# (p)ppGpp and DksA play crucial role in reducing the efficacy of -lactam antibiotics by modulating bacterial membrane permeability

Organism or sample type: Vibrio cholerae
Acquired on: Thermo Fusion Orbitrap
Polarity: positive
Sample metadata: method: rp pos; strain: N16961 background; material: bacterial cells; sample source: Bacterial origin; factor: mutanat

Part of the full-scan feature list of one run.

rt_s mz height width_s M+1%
621 505.3897 1.3e4 11 -
621 295.1880 1.2e4 9 -
621 247.2268 1.1e4 14 -
621 285.1911 1.0e4 11 -
623 475.2971 3.6e4 14 -
623 749.5341 3.6e4 44 48
623 484.3847 3.5e4 11 -
623 401.2875 3.4e4 9 -
623 445.3137 3.4e4 7 -
623 693.5147 3.4e4 30 -
623 440.3584 2.6e4 9 -
623 386.7326 2.5e4 37 -
623 495.4409 2.3e4 39 -
623 775.5486 2.0e4 41 -
623 396.3322 1.6e4 14 -
623 488.3322 1.5e4 11 -
623 257.2111 1.4e4 37 -
623 325.1774 1.2e4 16 -
623 640.6239 1.1e4 25 -
623 141.1638 9.7e3 16 -
625 551.5042 4.8e4 57 47
625 556.5301 3.7e4 18 46
625 528.4108 3.5e4 9 -
625 372.7168 3.5e4 25 52
625 489.3400 3.3e4 7 -
625 572.4370 3.2e4 11 -
625 616.4631 3.2e4 11 -
625 660.4894 3.0e4 7 -
625 485.8542 2.9e4 12 37
625 533.3662 2.9e4 9 -
625 603.5348 2.7e4 44 46
625 429.7918 2.6e4 9 -
625 577.3925 2.6e4 11 -
625 621.4186 2.5e4 9 -
625 797.5305 2.4e4 52 -
625 473.8180 2.0e4 7 -
625 792.5747 1.9e4 41 51
625 303.1957 1.5e4 39 -
625 463.8412 1.4e4 12 -
625 605.5510 1.2e4 25 -
625 259.0665 7.9e3 37 -
626 370.7578 3.2e4 21 -
626 395.2405 3.0e4 9 -
626 315.1933 3.0e4 7 -
626 767.5392 2.9e4 27 -
626 390.2850 2.6e4 12 -
626 530.3871 2.1e4 7 -
626 734.4709 2.1e4 46 -
626 495.8309 1.8e4 7 -
626 245.0508 1.6e4 91 -
626 457.2562 1.6e4 12 -
626 702.4686 1.3e4 7 -
628 312.3262 4.6e4 11 -
628 427.3783 4.1e4 20 30
628 647.4651 3.8e4 60 -
628 312.3625 3.5e4 9 -
628 449.3602 3.2e4 20 -
628 282.2793 2.1e4 12 -
628 277.2166 1.4e4 28 -
628 444.4050 1.3e4 14 -
628 785.4637 1.3e4 34 -
628 383.7655 1.2e4 25 -
628 723.9980 1.1e4 18 -
628 722.1674 1.0e4 30 -
630 356.7419 4.9e4 32 64
630 538.5196 2.3e4 20 45
630 355.2845 1.6e4 23 -
630 284.3312 1.6e4 7 -
630 652.6609 1.0e4 30 -
632 281.2476 4.8e4 9 -
632 429.4051 4.5e4 11 -
632 245.6158 3.5e4 5 -
632 563.2653 2.8e4 7 43
632 391.7541 2.5e4 25 62
632 582.5093 2.3e4 36 -
632 767.6869 2.2e4 7 -
632 517.4210 1.9e4 9 -
632 650.5556 1.6e4 18 -
632 337.2350 1.5e4 11 -
632 471.4159 1.5e4 7 -
632 422.3030 1.3e4 7 -
634 287.2007 3.9e4 12 -
634 395.2769 3.1e4 18 -
634 457.4363 2.7e4 9 -
634 414.4306 1.9e4 14 -
634 437.1938 1.0e4 14 -
634 97.1013 8.5e3 16 -
634 281.0484 7.2e3 14 -
635 447.3468 4.4e4 12 36
635 591.4962 4.0e4 53 38
635 360.3238 2.9e4 27 -
635 413.2664 2.3e4 32 -
635 559.5173 1.9e4 30 -
635 669.4467 1.8e4 37 -
635 752.5194 1.5e4 12 -
635 589.4809 1.4e4 36 -
635 442.3010 1.1e4 23 -
635 584.5257 8.3e3 11 -
637 431.1549 4.3e4 11 -
637 649.5514 4.2e4 18 -
637 319.2242 4.1e4 11 -
637 537.5354 4.1e4 30 35
637 415.1827 3.9e4 11 -
637 330.2098 3.3e4 7 -
637 469.3288 3.3e4 11 -
637 587.4648 2.4e4 30 -
637 767.5621 1.7e4 41 -
637 316.2848 1.7e4 16 -
637 433.1555 1.6e4 7 -
637 399.2053 1.5e4 9 -
637 429.1614 1.3e4 7 -
637 684.4664 1.0e4 12 -
637 206.1023 9.3e3 18 -
637 383.3147 8.7e3 9 -
637 144.1383 8.1e3 12 -
639 531.4080 4.3e4 16 33
639 369.2314 3.5e4 7 -
639 553.3898 3.2e4 14 48
639 292.2847 3.0e4 14 -
639 786.4354 2.4e4 9 -
639 580.4447 2.3e4 7 -
639 434.2668 2.0e4 11 -
639 371.2244 1.9e4 7 -
639 506.8667 1.7e4 7 -
639 998.6496 1.7e4 12 -
639 493.8590 1.4e4 7 -
639 269.2115 1.0e4 28 -
639 425.3625 9.6e3 25 -
641 431.1788 3.5e4 12 28
641 575.4899 2.2e4 7 -
641 716.4567 1.1e4 14 -
641 120.9805 8.8e3 25 -
641 205.1951 8.4e3 12 -
643 433.3525 4.5e4 9 -
643 329.1724 3.9e4 12 -
643 307.1905 3.6e4 11 -
643 693.4546 1.4e4 7 -
644 443.2053 2.8e4 7 -
646 438.5034 3.9e4 14 37
646 311.1160 3.6e4 7 -
646 467.2051 3.3e4 7 -
646 198.9907 3.1e4 7 -
646 447.2508 2.5e4 9 -
646 323.2194 2.3e4 5 -
646 763.5231 1.7e4 12 -
646 596.5874 9.5e3 14 -
648 409.3289 2.2e4 7 -
648 693.3175 1.2e4 14 -
648 683.7164 1.1e4 16 -
650 526.5196 4.6e4 12 43
650 359.7089 4.0e4 14 36
650 683.4639 3.8e4 27 74
650 323.2557 3.4e4 9 -
650 687.9786 1.7e4 14 -
650 707.4644 1.6e4 12 111
650 369.3365 1.4e4 9 -
650 675.4746 1.3e4 16 79
650 391.2246 1.2e4 12 -
650 664.2837 9.9e3 16 -
651 695.4647 4.3e4 14 111
651 371.7089 2.9e4 14 49
651 668.6559 2.9e4 32 43
651 703.4509 2.1e4 18 82
651 709.9832 1.5e4 37 -
651 764.4171 1.4e4 18 -
651 691.9508 1.3e4 12 -
651 664.7069 1.1e4 16 -
651 237.2214 9.3e3 18 -
651 265.2525 9.1e3 9 -
653 366.3731 4.9e4 12 25
653 328.2846 4.8e4 9 -
653 458.3475 4.8e4 9 -
653 771.4871 3.6e4 7 -
653 460.7996 3.1e4 7 -
653 438.7865 2.9e4 7 -
653 282.2792 2.9e4 11 -
653 504.8256 2.8e4 7 -
653 414.3214 2.8e4 7 -
653 482.8127 2.6e4 7 -
653 350.2666 2.0e4 7 -
653 352.7392 1.5e4 18 -
655 559.4400 4.0e4 5 -
655 617.4269 2.6e4 7 -
655 466.2929 2.0e4 12 -
655 608.4291 1.8e4 9 -
655 340.3939 1.8e4 12 -
655 441.3211 1.6e4 7 -
655 360.3242 1.4e4 11 -
655 702.4494 1.0e4 11 -
657 702.5075 4.7e4 26 53
657 429.1984 2.1e4 9 -
657 709.4787 1.8e4 50 -
657 697.4805 1.5e4 12 -
657 682.9602 9.9e3 9 -
657 676.4808 8.7e3 11 -
659 350.7150 4.5e4 11 38
659 715.5081 3.1e4 35 -
659 342.7262 2.1e4 11 -
659 168.9801 2.0e4 98 -
659 445.1706 2.0e4 11 -
